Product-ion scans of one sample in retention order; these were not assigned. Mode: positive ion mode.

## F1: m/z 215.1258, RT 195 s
94.0797 121
97.1004 110
99.0436 100
141.0925 119
159.0990 122
179.1061 109
180.1082 92
191.0257 94
197.0663 85
215.1253 999

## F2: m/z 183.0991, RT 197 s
95.0468 42
123.0800 87
139.0736 68
141.0457 52
147.0805 50
154.0625 45
155.0735 52
165.0917 134
166.0954 76
183.0998 999

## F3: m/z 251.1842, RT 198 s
101.0582 640
117.0937 999
135.1021 640
175.1358 329
183.0991 349
193.0841 494
211.1491 308
217.0814 356
235.1593 339
251.1842 616

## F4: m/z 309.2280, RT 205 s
99.0793 278
101.0635 200
117.0901 999
136.0824 171
175.1411 171
213.0522 171
233.1694 189
264.1225 175
291.2206 475
307.1417 391

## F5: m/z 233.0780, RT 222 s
123.0426 19
124.8690 22
137.0944 21
170.1352 20
199.1114 19
199.1311 25
216.0652 17
217.1184 23
217.1409 22
233.0794 999

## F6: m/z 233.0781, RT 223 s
99.0795 16
101.0580 20
131.9297 18
133.1200 27
137.0979 19
158.1367 19
199.0907 18
217.1190 33
217.1453 40
233.0777 999

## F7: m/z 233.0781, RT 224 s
96.0912 16
101.0569 28
120.0870 17
141.1312 18
195.0537 16
196.1423 15
199.0400 15
215.1313 29
217.1418 64
233.0775 999

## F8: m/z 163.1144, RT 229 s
75.0262 133
84.9586 231
87.0442 186
89.0402 141
93.0367 130
96.0187 133
105.0322 304
127.0744 133
145.1038 168
163.1151 999

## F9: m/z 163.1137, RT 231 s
79.0218 192
105.0361 561
111.0430 372
121.1009 332
144.9491 372
163.1135 999

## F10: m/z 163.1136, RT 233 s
87.0789 60
105.0326 171
109.0653 80
117.0682 65
134.0768 76
136.0812 71
144.0495 68
145.0730 71
145.1055 175
163.1153 999

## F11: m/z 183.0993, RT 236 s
94.0720 69
103.0743 71
108.0569 62
123.0897 87
125.0639 84
155.0738 62
156.1370 69
165.0911 202
177.9746 145
183.0996 999

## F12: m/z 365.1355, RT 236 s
99.0797 74
100.0892 57
117.0908 94
157.1233 133
193.1696 57
266.1504 65
349.2676 111
350.2653 141
363.1879 130
365.1379 999

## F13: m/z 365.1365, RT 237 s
117.0870 99
139.0385 51
157.1193 94
173.1539 45
215.1626 65
250.0971 52
349.2574 151
350.2588 63
363.2105 59
365.1366 999

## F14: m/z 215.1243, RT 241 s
125.0992 105
147.0037 90
157.0842 84
163.1458 44
171.1346 76
181.0808 48
183.0444 54
197.2124 91
199.0952 64
215.1239 999

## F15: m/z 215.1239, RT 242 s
97.0659 157
107.0839 123
123.0764 156
169.0828 78
181.0900 90
181.1297 156
195.9676 89
197.1138 94
204.0910 100
215.1233 999

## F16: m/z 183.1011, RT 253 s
93.0688 135
95.0502 150
109.0636 94
123.0415 137
125.0565 68
155.0737 67
159.9707 92
165.0926 120
165.9602 74
183.0990 999

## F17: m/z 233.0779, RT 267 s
137.0574 18
183.1494 32
197.1168 38
199.0961 31
199.1112 24
215.1631 30
217.1046 22
217.1404 29
231.0500 20
233.0788 999

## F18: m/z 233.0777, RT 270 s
94.0718 36
101.0597 66
160.0802 30
175.0727 38
197.1156 37
207.0563 31
217.0698 29
217.1365 54
217.1608 39
233.0771 999

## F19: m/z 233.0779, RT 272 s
99.9851 21
105.0731 15
130.9985 19
159.1238 15
171.1437 14
197.0135 15
213.0984 27
215.0404 16
217.1173 30
233.0780 999

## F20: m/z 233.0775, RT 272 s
101.0596 47
167.9519 34
175.0309 19
181.0877 20
197.1191 30
214.9884 31
215.1049 20
217.1120 63
217.1448 27
233.0784 999

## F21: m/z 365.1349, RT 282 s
137.0573 48
151.0956 48
157.1194 82
191.1265 53
233.1902 55
306.9161 60
349.2625 92
363.2167 51
363.2976 53
365.1346 999

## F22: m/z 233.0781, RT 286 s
109.0657 42
145.1053 47
159.0675 25
159.1018 26
192.9900 23
194.0316 31
210.9850 26
221.0092 23
223.0540 30
233.0777 999

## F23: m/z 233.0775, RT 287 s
99.0791 19
157.1253 29
190.9831 31
191.0247 22
197.1120 12
207.0508 39
208.9872 18
217.1608 21
233.0765 999

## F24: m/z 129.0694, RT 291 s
113.0596 31
129.0695 999

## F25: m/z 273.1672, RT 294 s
166.0809 23
197.0779 26
205.0766 23
211.1330 31
215.0171 27
215.1053 61
219.0950 21
219.1976 28
237.9054 21
273.1657 999

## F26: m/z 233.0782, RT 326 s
101.0673 95
107.0894 59
109.0283 33
125.0334 37
206.0681 32
208.9815 48
215.0276 33
217.0571 32
217.1476 92
233.0777 999

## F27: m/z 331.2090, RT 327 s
105.0310 36
149.0594 786
149.0863 36
329.1895 86
331.2100 999

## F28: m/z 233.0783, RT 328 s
99.0825 35
101.0567 32
105.0339 29
134.0708 35
156.0914 30
172.1038 36
179.1041 26
215.1232 35
215.1621 28
233.0777 999

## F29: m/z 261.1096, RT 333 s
115.1146 112
124.0819 95
125.0297 93
143.1050 111
149.0991 197
183.1326 112
191.1018 97
207.1380 197
244.0155 93
261.1081 999

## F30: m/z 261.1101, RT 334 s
124.0773 67
129.0667 64
137.1000 66
170.0289 48
175.0355 50
202.1135 98
207.1360 107
222.0038 65
244.9865 51
261.1102 999

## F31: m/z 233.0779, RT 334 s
95.0820 27
174.0939 17
184.0975 34
197.1171 31
199.1300 30
214.9971 30
215.1189 26
215.1927 34
233.0779 999

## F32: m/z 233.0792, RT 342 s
91.0533 28
123.0818 31
193.9829 33
197.0078 24
201.9900 23
217.1471 10
233.0789 999

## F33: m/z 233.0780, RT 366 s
134.0202 44
173.1172 39
192.9607 36
215.1258 43
217.1403 37
233.0796 999

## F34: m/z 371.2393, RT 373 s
80.9484 65
90.9754 53
125.1349 55
173.1033 59
209.1312 67
253.2166 50
279.2287 65
298.2757 67
369.2692 53
371.2385 999

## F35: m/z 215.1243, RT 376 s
124.0856 68
155.0652 117
167.9532 59
171.0988 49
179.0345 101
181.1199 73
195.1704 70
215.1250 999

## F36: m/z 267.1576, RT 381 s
130.0752 52
152.0511 47
167.1073 45
207.0641 76
225.1053 48
249.1498 146
251.1549 50
251.2314 64
265.1930 45
267.1590 999

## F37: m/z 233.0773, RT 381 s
116.0791 31
125.0925 17
143.0005 22
144.0699 24
160.9846 19
168.1453 18
179.1388 29
185.0340 26
217.1394 27
233.0769 999

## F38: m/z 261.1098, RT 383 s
109.1001 59
134.0063 65
169.9928 71
180.0185 63
183.0874 99
192.0664 57
192.0834 78
245.0363 58
259.2780 74
261.1076 999

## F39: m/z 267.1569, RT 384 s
82.9577 81
141.1316 75
191.1048 63
220.1708 64
249.1594 58
250.0918 84
251.1587 53
251.1782 67
265.1353 62
267.1551 999

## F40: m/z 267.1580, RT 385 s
131.0690 90
161.0944 96
173.0869 114
173.1346 84
195.1371 76
207.0961 71
209.0865 78
249.9242 86
265.1408 78
267.1566 999

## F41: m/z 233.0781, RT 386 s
93.0672 25
107.9655 20
197.0343 56
217.1097 43
233.0769 999

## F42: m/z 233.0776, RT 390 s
151.0691 48
173.0769 73
174.0130 47
195.9162 37
199.0937 46
215.1034 82
215.1301 108
233.0780 999

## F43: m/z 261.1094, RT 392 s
89.0593 77
145.0107 50
147.1360 45
183.1360 51
192.0694 48
193.1387 53
203.0640 65
245.0733 51
259.2844 48
261.1088 999

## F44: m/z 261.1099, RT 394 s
107.9666 70
113.0575 72
141.0900 69
145.0633 48
147.0778 75
160.9289 48
183.1386 100
228.1722 83
259.1441 63
261.1083 999

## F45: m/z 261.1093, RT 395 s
175.0338 59
191.1431 53
203.0301 128
221.0346 62
225.1513 92
241.0757 74
243.1914 70
245.2245 64
259.1878 53
261.1093 999

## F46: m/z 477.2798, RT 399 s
213.0695 52
258.1048 24
291.9958 22
293.1370 25
339.1883 24
353.1353 23
391.1618 23
419.2773 33
460.2653 21
477.2832 999

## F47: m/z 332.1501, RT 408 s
149.0592 999

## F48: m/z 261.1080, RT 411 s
80.9529 153
177.0500 73
197.1488 95
203.0250 62
209.1230 40
243.1269 56
261.1097 999

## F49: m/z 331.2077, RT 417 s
97.0645 27
105.0314 49
149.0597 611
150.0637 95
245.0694 27
329.1964 29
329.2348 29
331.2093 999

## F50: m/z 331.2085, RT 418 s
105.0334 46
149.0585 607
150.0629 86
215.1254 29
295.1929 28
329.1942 64
331.2089 999

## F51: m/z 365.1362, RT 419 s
105.0373 51
115.1099 56
117.0875 71
197.1125 60
213.1469 60
226.9549 84
297.0057 45
347.2052 50
363.2090 45
365.1349 999

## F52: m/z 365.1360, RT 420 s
115.0940 37
117.0884 93
157.1206 43
240.9525 42
243.0976 38
279.1513 42
331.1887 63
348.2767 39
349.2572 234
365.1358 999

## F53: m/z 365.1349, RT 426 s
81.0732 25
117.0895 38
132.9888 30
157.1225 74
158.9607 27
243.0967 34
265.2531 26
349.2579 144
363.2906 25
365.1365 999

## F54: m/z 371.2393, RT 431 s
147.0712 48
161.0182 48
308.9159 41
311.1461 45
330.8995 37
332.1384 43
369.2144 48
369.2892 52
369.4040 45
371.2388 999

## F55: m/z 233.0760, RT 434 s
106.9511 46
123.0823 33
151.0966 41
169.0824 35
189.1000 16
201.9195 44
215.0609 32
216.0014 40
217.1026 41
233.0773 999

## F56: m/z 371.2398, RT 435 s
153.1117 43
191.1269 43
222.9478 43
240.1287 41
324.3122 49
329.1911 61
329.2397 54
369.2484 59
369.2906 80
371.2418 999

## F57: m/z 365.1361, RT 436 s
101.0988 30
157.1268 49
215.1729 38
219.1274 33
243.1000 28
295.0053 31
305.1604 30
349.2549 135
363.2908 33
365.1348 999

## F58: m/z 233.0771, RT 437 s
101.0585 109
125.9805 49
174.1196 46
217.1531 41
221.8634 22
230.0727 51
231.1004 17
233.0759 999

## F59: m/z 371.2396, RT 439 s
80.9484 70
140.1153 54
200.8554 51
210.8817 50
226.9673 62
269.2659 51
311.2021 66
327.1815 50
369.2987 136
371.2406 999

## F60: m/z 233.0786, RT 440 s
97.0657 41
107.0852 49
143.0947 34
176.0215 18
189.0764 48
191.1053 22
198.1169 33
215.9366 33
217.1448 33
233.0777 999

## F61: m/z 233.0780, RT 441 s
107.9654 76
125.1000 37
135.1100 35
139.0826 31
151.0754 32
165.0842 20
171.9614 28
175.0555 26
217.1103 79
233.0767 999

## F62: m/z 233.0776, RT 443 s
96.9195 38
123.0797 38
233.0773 999

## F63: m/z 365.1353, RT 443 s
138.0082 34
151.1019 32
157.1192 39
161.0449 32
175.1298 34
215.1667 31
347.3123 34
349.2570 102
363.1791 35
365.1347 999

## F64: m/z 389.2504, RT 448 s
128.0763 51
139.0758 46
211.1365 38
252.0452 46
289.2476 43
295.1811 45
321.2874 42
387.2302 170
387.2783 43
389.2530 999

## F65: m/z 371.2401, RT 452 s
153.0108 31
189.0471 36
202.8735 30
265.0330 36
309.1551 32
329.1942 61
335.2475 43
369.2348 65
369.2673 94
371.2420 999

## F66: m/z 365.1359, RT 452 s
87.0432 53
158.9742 34
159.1279 38
179.1897 34
226.9529 35
249.1326 42
265.1301 35
349.2606 121
363.1507 49
365.1370 999

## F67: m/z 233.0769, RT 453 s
102.9715 43
147.0030 70
154.0885 17
171.1384 37
175.0962 44
233.0767 999

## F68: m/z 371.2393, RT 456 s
99.0417 54
127.0731 50
179.0760 50
191.0254 47
197.1035 46
217.0801 64
329.1931 92
354.3156 49
369.2912 215
371.2396 999

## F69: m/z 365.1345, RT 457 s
99.0964 31
157.1225 63
227.1416 32
247.1015 23
269.0681 24
347.1480 28
347.3068 52
349.2527 117
363.1906 36
365.1355 999

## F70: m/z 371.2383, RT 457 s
98.9187 39
102.0612 40
161.0224 48
243.0941 42
285.1331 37
302.9832 39
355.0686 47
369.1856 81
369.2946 611
371.2409 999

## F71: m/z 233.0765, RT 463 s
80.9463 60
87.0425 75
107.9677 134
149.0876 60
199.0945 90
214.9460 96
233.0784 999

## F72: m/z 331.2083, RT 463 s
85.1022 22
135.0825 22
149.0585 516
281.1021 25
295.1962 23
312.2899 22
313.2897 48
329.1881 72
329.2180 27
331.2079 999

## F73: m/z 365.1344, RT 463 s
123.0425 31
157.1227 130
193.1409 29
202.8959 25
226.9492 31
265.1488 28
280.1297 31
349.2584 101
363.1831 57
365.1358 999

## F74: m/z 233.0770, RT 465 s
115.0350 39
139.0722 51
175.0295 56
176.1448 46
196.0260 35
197.1689 60
198.1994 72
233.0788 999

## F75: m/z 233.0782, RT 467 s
97.0709 123
107.9643 78
115.0785 93
139.0763 110
150.9292 65
175.0345 111
190.0627 60
217.1068 78
217.2369 107
233.0761 999

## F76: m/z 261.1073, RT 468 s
82.9456 124
101.0568 125
107.0687 101
107.9647 116
149.0982 118
149.1293 132
184.1090 101
185.1160 108
244.1308 89
261.1068 999

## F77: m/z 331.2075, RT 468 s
77.0649 25
95.0144 42
117.0725 21
149.0589 325
149.0928 40
190.0873 25
295.2006 23
313.2913 29
329.1920 72
331.2093 999

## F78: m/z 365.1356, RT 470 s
89.0620 26
115.0773 26
157.1211 131
158.9602 42
163.0057 26
175.1369 25
217.0841 30
226.9486 59
245.1619 31
365.1369 999

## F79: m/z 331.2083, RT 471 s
105.0344 38
138.1312 33
149.0596 430
150.0640 36
271.2511 34
299.2625 27
313.2927 68
329.1600 38
329.1862 50
331.2103 999

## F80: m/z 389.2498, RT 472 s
156.0101 37
223.0747 48
238.1855 41
265.1402 45
301.2079 35
331.2939 33
333.1713 38
387.2314 177
387.2711 88
389.2495 999

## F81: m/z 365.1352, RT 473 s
123.1209 30
157.1219 121
199.1651 26
226.9557 34
251.1227 27
296.8640 41
349.2623 81
363.1971 27
363.2477 31
365.1337 999

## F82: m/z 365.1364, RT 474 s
157.1214 126
158.9622 39
171.1240 37
233.0751 30
243.1042 30
246.9973 35
345.9211 36
347.3148 31
349.2613 55
365.1377 999

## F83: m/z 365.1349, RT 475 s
161.0209 43
230.9873 45
238.8614 44
243.0984 81
345.0256 44
349.2693 50
363.1783 51
363.2130 65
363.2514 55
365.1355 999

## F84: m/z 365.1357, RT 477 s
101.0979 46
181.9599 36
225.1410 37
226.9532 56
241.9474 45
247.2034 41
291.1170 40
349.2509 67
350.2936 38
365.1344 999

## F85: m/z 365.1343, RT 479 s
107.9652 67
117.0921 56
133.0789 38
151.1055 37
158.9812 38
233.1863 34
251.0895 45
277.9909 33
349.2648 141
365.1365 999

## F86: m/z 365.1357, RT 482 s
99.0848 42
116.0789 51
125.9777 38
157.1199 115
195.1214 45
243.0966 49
296.8634 56
349.2560 78
363.2127 79
365.1355 999

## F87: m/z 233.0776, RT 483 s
97.0663 59
107.9642 130
115.0766 46
123.0783 42
168.9466 49
181.0853 33
199.1300 35
215.1225 46
216.1346 53
233.0766 999

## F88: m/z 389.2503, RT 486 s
82.9447 61
138.9021 40
160.1039 35
162.9014 36
231.0541 32
347.1243 31
371.1800 34
387.2357 165
387.2761 53
389.2524 999

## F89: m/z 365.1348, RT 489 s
99.0773 27
115.0658 25
117.0925 32
127.0766 24
157.1247 43
158.9704 27
219.1067 23
347.1809 24
349.2569 140
365.1336 999

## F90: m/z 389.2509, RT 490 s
121.0619 26
149.0205 32
179.0886 37
184.8910 30
223.0668 33
224.0564 32
319.1364 30
371.1589 27
387.2325 146
389.2542 999

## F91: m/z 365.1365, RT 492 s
99.0798 66
117.0929 55
157.1321 63
158.9634 96
173.1359 48
278.9285 53
295.0191 48
349.2627 197
363.2496 77
365.1390 999

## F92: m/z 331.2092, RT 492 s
96.9231 17
132.0905 18
133.0933 18
135.0629 20
149.0592 259
150.0641 35
161.0196 20
240.2524 19
329.1920 31
331.2098 999

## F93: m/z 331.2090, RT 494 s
117.0712 21
149.0588 291
149.1269 24
150.0618 62
189.1108 18
295.0997 19
313.2919 54
329.1581 21
329.1991 40
331.2098 999

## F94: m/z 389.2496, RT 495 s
151.0959 29
161.0203 27
184.8854 35
231.0661 30
329.1930 30
331.1926 35
351.1898 28
387.2353 128
387.2691 34
389.2522 999

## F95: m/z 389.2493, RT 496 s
107.9641 24
139.0764 24
213.1172 23
223.0627 29
245.0725 29
247.1319 23
321.1493 24
353.1708 22
387.2381 153
389.2519 999

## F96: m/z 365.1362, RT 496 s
99.0782 47
121.1019 52
179.0983 53
215.0663 47
215.1605 48
349.2525 75
363.1358 61
363.1744 119
363.2164 120
365.1347 999

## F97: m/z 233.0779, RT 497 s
80.9473 46
96.9227 49
97.0678 70
107.9704 67
125.9825 58
151.0773 41
214.9934 42
215.0591 35
233.0791 999

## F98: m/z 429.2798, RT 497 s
128.0775 44
150.9289 48
189.0115 45
226.9516 127
229.0550 54
324.3307 45
387.2293 48
427.2636 97
427.3254 49
429.2861 999

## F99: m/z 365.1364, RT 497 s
122.9404 45
124.0820 39
178.0226 42
217.0406 35
243.1008 43
251.1841 36
277.1736 38
309.1378 37
349.2592 123
365.1358 999

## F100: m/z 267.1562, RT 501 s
80.9478 63
117.0882 79
123.0794 66
127.0767 73
134.0393 77
197.1241 121
214.1287 81
249.1448 79
251.1816 92
267.1552 999

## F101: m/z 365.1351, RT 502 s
101.0593 29
157.1183 36
179.0793 26
184.8907 30
226.9566 31
239.1468 27
247.1717 31
250.9191 31
349.2538 105
365.1354 999

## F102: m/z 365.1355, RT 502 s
87.0447 42
99.0798 27
149.1134 25
158.1251 25
215.1616 27
226.9506 47
243.8491 30
349.2580 37
363.1819 36
365.1391 999

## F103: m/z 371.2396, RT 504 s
107.9646 21
109.1001 29
161.0145 21
221.0715 29
266.1183 33
329.1928 56
339.0926 24
369.1990 40
369.2936 29
371.2401 999

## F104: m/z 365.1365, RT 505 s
101.0582 33
157.1201 104
206.8683 30
223.0968 30
278.8701 26
281.1323 28
347.2756 29
349.2621 223
363.2114 47
365.1365 999

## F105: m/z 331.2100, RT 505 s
77.0108 23
107.0543 19
131.0917 20
149.0596 208
162.9055 22
185.8799 18
256.1620 19
329.1616 29
329.1953 25
331.2100 999

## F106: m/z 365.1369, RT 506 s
117.0952 44
157.1197 145
158.9612 46
183.1351 35
184.8894 56
205.1092 36
215.1587 55
217.0892 45
349.2629 148
365.1368 999

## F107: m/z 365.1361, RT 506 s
115.0767 31
151.0959 42
157.1194 47
158.9732 41
175.1348 31
243.0995 50
349.2584 117
363.1880 57
363.2463 53
365.1370 999

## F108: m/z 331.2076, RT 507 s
79.0211 31
113.0285 24
149.0589 200
150.0624 40
297.1756 19
313.2891 82
315.1157 24
329.1919 89
329.2379 43
331.2070 999

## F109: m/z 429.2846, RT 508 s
103.0667 47
134.9985 45
177.0461 53
226.9527 55
233.0753 57
245.9818 53
255.2154 47
387.2274 42
411.3257 45
429.2807 999

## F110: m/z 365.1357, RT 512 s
121.0588 30
158.1253 37
158.9630 28
226.9475 33
233.1720 27
307.1553 36
349.2579 103
363.1850 48
363.2177 37
365.1356 999

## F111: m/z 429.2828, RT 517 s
175.9624 25
226.9510 61
306.8694 22
306.9760 27
325.3168 24
374.3557 25
387.2268 46
388.2326 40
427.2681 51
429.2798 999

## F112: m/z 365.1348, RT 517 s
99.0786 89
109.0998 63
215.1664 61
222.9758 58
226.9484 51
230.9810 60
305.1740 57
309.1270 88
349.2548 136
365.1396 999

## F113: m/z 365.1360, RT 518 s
99.0798 61
163.0284 41
163.0801 35
198.0828 37
226.9514 35
286.2854 41
347.2320 42
347.3197 41
349.2567 100
365.1362 999

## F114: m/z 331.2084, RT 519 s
149.0591 229
150.0602 26
187.9961 15
197.1304 20
205.0709 16
291.0870 16
297.2028 16
316.1570 17
329.1925 17
331.2090 999

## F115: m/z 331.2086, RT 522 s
105.0333 19
107.9646 18
149.0600 191
150.0635 28
226.1634 24
261.1597 20
316.1261 20
329.1922 92
329.2346 29
331.2084 999

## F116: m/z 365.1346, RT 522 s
158.9631 35
161.0181 35
175.1316 49
225.1039 33
241.1148 32
252.8739 46
295.1544 38
307.1494 46
349.2630 108
365.1374 999

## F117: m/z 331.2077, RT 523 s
149.0593 223
150.0600 21
163.9026 16
239.2341 14
267.8847 15
295.0493 14
315.1273 20
329.1940 47
329.2376 22
331.2086 999

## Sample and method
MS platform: maXis
Run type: blank
Study: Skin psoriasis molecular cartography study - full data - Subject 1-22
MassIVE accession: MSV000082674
